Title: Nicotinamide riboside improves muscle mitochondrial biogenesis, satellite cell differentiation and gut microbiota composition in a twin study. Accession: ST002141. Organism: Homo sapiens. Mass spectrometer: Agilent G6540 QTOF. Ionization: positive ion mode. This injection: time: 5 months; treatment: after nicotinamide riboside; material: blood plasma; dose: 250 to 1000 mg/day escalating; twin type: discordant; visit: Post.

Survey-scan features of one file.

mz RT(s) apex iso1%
476.303 716 4.5e2 -
243.209 717 7.1e2 -
200.165 717 6.9e2 -
300.288 717 6.5e2 -
659.510 717 5.1e2 -
343.295 717 5.0e2 -
167.154 717 5.0e2 -
716.552 717 4.9e2 -
270.315 717 4.3e2 -
354.336 717 7.7e2 -
164.143 717 7.0e2 -
230.175 717 6.8e2 -
311.184 717 5.6e2 -
150.076 717 4.5e2 -
508.545 717 4.3e2 -
364.140 717 3.9e2 -
223.216 717 3.9e2 -
440.386 718 5.6e2 -
426.365 718 5.1e2 -
173.129 718 4.2e2 -
462.319 719 6.7e2 -
528.430 719 4.7e2 -
426.342 719 4.3e2 -
206.138 719 3.8e2 -
400.302 719 3.6e2 -
546.488 719 3.4e2 -
209.162 719 7.0e2 -
297.243 719 5.3e2 -
199.181 720 7.6e2 -
243.206 720 7.4e2 -
484.389 720 4.6e2 -
542.432 720 4.1e2 -
406.203 720 4.0e2 -
111.055 720 5.3e2 -
137.071 720 5.2e2 -
196.150 720 4.4e2 -
122.057 720 4.0e2 -
155.081 720 3.5e2 -
167.113 720 3.4e2 -
128.108 721 5.8e2 -
223.179 721 4.3e2 -
210.162 721 4.2e2 -
369.345 721 3.7e2 -
133.076 722 5.9e2 -
228.228 722 5.2e2 -
408.332 722 4.9e2 -
453.348 722 4.0e2 -
202.106 722 3.7e2 -
202.179 722 3.6e2 -
214.143 722 3.6e2 -
152.070 722 3.4e2 -
388.255 722 6.7e2 -
127.086 722 6.3e2 -
172.133 722 5.9e2 -
313.328 722 4.9e2 -
372.351 722 4.4e2 -
115.086 722 4.0e2 -
209.199 722 3.7e2 -
176.080 722 3.6e2 -
400.307 722 3.4e2 -
437.372 723 5.5e2 -
121.089 723 3.8e2 -
269.211 723 5.5e2 -
708.506 723 5.4e2 -
211.168 723 5.4e2 -
312.160 723 3.5e2 -
508.549 723 3.5e2 -
155.126 724 6.1e2 -
144.138 724 5.7e2 -
213.146 724 5.4e2 -
272.226 724 4.4e2 -
128.117 724 4.1e2 -
118.123 724 3.6e2 -
169.087 725 4.8e2 -
335.279 725 4.2e2 -
170.960 725 6.3e2 -
155.119 725 6.1e2 -
199.177 725 5.8e2 -
396.359 725 4.7e2 -
229.118 725 4.4e2 -
126.110 726 6.5e2 -
422.348 726 6.3e2 -
326.341 726 5.6e2 -
146.061 726 3.5e2 -
279.159 727 7.0e2 -
183.109 727 5.3e2 -
645.496 727 4.1e2 -
123.055 727 3.4e2 -
209.165 727 5.3e2 -
149.115 727 4.4e2 -
197.160 727 3.5e2 -
289.293 728 7.4e2 -
306.282 728 5.1e2 -
107.069 728 4.7e2 -
606.389 728 4.5e2 -
442.337 728 4.4e2 -
711.209 728 4.3e2 -
341.354 728 4.0e2 -
702.536 728 7.7e2 -
133.079 728 6.1e2 -
